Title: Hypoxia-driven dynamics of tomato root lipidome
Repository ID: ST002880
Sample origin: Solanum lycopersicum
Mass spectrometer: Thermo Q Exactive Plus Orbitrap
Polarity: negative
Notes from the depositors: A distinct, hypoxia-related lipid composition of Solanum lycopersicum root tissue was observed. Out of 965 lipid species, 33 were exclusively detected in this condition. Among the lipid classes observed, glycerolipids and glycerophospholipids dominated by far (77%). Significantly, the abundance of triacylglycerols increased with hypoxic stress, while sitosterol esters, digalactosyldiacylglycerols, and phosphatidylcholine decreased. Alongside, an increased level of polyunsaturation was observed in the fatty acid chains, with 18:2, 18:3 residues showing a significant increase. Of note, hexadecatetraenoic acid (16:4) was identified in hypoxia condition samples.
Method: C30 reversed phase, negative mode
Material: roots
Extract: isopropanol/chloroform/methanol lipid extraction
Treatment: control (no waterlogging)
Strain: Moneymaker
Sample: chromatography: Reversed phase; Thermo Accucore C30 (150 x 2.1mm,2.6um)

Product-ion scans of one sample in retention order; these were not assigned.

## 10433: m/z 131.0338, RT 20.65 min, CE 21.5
113.9248 100
99.9242 44
71.0975 28
87.0436 23
131.0342 11
52.9988 6
98.9374 6
104.0157 5

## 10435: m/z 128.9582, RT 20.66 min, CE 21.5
85.0279 100
99.9242 96

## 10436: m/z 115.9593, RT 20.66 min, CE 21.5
99.9243 100
115.9621 5

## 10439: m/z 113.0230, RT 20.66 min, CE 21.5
68.9942 100
59.0486 1

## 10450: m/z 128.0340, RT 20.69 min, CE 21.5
128.0338 100
85.0280 16
55.9062 11
110.1443 11
94.8974 10

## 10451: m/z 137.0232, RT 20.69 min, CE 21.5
137.0229 100
93.0330 88
70.9841 46
93.0441 29
108.0198 14

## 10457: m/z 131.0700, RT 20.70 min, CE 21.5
113.9250 100
99.9242 71
87.0436 53
131.0700 19
85.0644 8
113.0228 8
58.9702 7

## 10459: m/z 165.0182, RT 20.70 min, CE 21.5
121.0281 100
165.0179 28
120.1469 18
56.9014 15
140.8472 15
80.9522 14

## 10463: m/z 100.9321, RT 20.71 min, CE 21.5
100.9321 100
100.9245 38
99.9243 36
100.8983 1
101.0232 1

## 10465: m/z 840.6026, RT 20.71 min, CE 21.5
158.9743 100
115.9193 40
100.9321 16
116.9268 1

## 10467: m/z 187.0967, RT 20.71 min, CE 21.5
187.0967 100
125.0958 44
159.8931 13
158.8926 8
143.8975 7
142.8974 6
99.9242 5
113.9246 3
54.0153 3
78.8904 2
94.8606 2

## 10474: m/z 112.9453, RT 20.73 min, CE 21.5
68.9942 100
59.0488 1

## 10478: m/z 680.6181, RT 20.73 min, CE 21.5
680.6195 100
383.3523 7
70.0014 6
438.3949 3
426.3954 2
70.0057 2
382.3687 1
83.9992 1
394.1787 1
96.0711 1
424.0139 1
160.1309 1

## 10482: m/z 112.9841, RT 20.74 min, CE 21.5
68.9942 100
112.9842 11
59.0487 1

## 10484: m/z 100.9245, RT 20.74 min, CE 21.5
100.9321 100
100.9245 41
99.9243 36
101.0225 1
100.9668 1

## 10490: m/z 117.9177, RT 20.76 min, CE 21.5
99.9243 100
117.9177 32
100.9244 11
101.9223 4
112.9883 1
91.0165 1
110.0193 1
88.0286 1

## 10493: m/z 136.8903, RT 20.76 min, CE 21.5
136.8904 100
93.0330 14
93.0441 8

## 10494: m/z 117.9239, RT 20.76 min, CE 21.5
117.9272 100
99.9243 73
100.9243 10
101.9227 2

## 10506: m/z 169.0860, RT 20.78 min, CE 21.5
125.0957 100
169.0860 33
71.0486 9
125.0594 7
136.9963 6

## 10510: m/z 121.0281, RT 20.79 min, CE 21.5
121.0281 100
70.7537 11
70.7495 11
61.2183 4

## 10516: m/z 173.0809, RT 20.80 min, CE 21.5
173.0809 100
111.0802 53
59.0122 10
116.9269 10
128.8757 9
145.0347 8
145.0860 7
78.1074 6

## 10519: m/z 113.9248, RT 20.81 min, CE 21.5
68.9942 100
113.9248 99
69.9975 90
97.9296 10
59.0486 3

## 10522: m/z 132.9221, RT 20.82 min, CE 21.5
115.9192 100
132.9221 21
100.9320 7
116.9194 3

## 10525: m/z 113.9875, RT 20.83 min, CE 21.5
68.9942 100
69.9976 89
113.9876 21
97.9298 8
59.0486 4

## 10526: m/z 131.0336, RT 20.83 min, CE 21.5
113.9248 100
99.9243 50
87.0434 43
131.0338 23
85.0645 14
94.0021 9
87.9698 9
81.0961 8
81.9104 8

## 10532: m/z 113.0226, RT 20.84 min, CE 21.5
68.9942 100

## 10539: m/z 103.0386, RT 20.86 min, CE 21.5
57.0330 100
103.0387 29
59.0486 27
100.9244 22

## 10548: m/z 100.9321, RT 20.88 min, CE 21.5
100.9320 100
83.9293 1
87.0037 1

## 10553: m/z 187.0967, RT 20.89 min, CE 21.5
187.0966 100
125.0958 45
159.8928 14
158.8919 13
143.8984 7
99.9242 5
116.9271 4

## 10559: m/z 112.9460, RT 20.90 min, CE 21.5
68.9942 100
59.0487 1

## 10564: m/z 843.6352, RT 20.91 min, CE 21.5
71.1321 100
527.3793 30
460.7041 30
174.6024 29
119.2674 27
554.0813 27
65.6899 25
99.1392 24
113.7106 23

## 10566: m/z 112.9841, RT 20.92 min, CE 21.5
68.9942 100
112.9841 11
59.0487 1

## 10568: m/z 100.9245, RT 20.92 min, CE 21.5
100.9245 100
70.0025 24
76.9333 2
58.9663 2

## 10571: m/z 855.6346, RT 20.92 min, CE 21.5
69.9244 100
855.6247 51
279.2323 10
277.8540 10
767.9653 10
298.1094 9
145.0688 9
383.1571 9
281.3266 9

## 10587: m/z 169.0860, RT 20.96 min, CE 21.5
125.0957 100
169.0866 37
120.0761 8
152.0240 6

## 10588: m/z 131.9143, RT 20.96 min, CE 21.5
115.9193 100
99.9243 10
100.9323 5
79.0745 2
121.8704 1
67.0248 1
60.9795 1

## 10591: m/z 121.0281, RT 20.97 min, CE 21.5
121.0282 100
71.1302 14
71.1334 4
111.7529 3
83.5490 3
71.1210 3
81.9132 3

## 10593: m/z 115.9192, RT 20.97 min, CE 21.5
115.9193 100
99.9242 10

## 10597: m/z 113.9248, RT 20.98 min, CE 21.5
113.9248 100
68.9942 97
69.9976 95
97.9297 12
59.0486 3
72.9723 3

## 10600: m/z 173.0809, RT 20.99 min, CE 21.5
173.0810 100
111.0802 63
116.9272 16
99.9240 10
115.9190 9
90.8604 8
66.0835 6

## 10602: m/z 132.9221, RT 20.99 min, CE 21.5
115.9193 100
132.9221 21
100.9321 6
116.9193 3
116.9270 1

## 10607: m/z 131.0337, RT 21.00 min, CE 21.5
113.9249 100
99.9243 36
87.0435 32
131.0335 23
85.0646 8

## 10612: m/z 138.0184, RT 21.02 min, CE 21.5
138.0184 100
108.0201 8
85.9444 3

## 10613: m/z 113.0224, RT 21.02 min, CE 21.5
68.9942 100
59.0486 1

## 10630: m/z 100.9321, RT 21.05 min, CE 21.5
100.9321 100
100.9245 35
99.9243 34
100.9638 1
100.9031 1

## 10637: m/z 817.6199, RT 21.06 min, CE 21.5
461.2525 100
350.8299 95
652.9984 91
502.3210 85
736.2286 85
312.1850 81

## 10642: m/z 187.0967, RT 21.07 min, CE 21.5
187.0966 100
125.0960 52
159.8926 21
158.8920 17
143.8979 16
142.8973 10
113.9248 9
99.9238 5
100.9318 5
108.1226 4

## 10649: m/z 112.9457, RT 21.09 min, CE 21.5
68.9942 100
59.0487 1

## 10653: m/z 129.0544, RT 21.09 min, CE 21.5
99.9240 100
129.0544 46
86.9821 36
51.9316 33
91.9450 32

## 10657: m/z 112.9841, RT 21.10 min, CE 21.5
68.9942 100
112.9842 10
59.0487 1

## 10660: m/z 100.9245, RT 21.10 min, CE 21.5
100.9245 100
74.0132 2

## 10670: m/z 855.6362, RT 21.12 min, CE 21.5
69.8433 100
469.9948 15
517.9282 12
65.3633 11
117.8090 11
176.9703 9
68.4467 9

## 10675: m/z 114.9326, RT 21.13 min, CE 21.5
114.9326 100
99.9243 65
68.9942 28
97.9298 10
92.8608 2

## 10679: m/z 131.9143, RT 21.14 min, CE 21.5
115.9193 100
99.9244 10
100.9319 5
67.0056 1

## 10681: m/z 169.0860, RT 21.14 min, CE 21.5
125.0958 100
169.0859 38
71.0486 10
97.0643 6
51.0019 5

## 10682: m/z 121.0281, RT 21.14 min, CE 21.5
121.0281 100
71.1296 9
71.1330 6
71.1224 5
71.2626 4
58.4316 3
86.9998 3

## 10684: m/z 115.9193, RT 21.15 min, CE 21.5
115.9193 100
99.9243 10

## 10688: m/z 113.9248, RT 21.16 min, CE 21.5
113.9248 100
68.9942 80
69.9976 75
97.9298 11

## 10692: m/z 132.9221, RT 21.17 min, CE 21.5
115.9193 100
132.9221 20
100.9321 8
116.9193 5

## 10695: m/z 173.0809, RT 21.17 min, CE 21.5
173.0811 100
111.0802 46
99.9241 12
115.9190 10
116.9271 8

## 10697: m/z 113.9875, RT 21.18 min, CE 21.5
68.9942 100
69.9976 97
113.9876 24
97.9298 15
59.0487 4
57.0329 2

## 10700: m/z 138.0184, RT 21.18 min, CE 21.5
138.0184 100
108.0200 11
69.9463 5
66.9978 4
53.0210 4

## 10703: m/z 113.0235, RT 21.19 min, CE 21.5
68.9942 100
59.0487 1
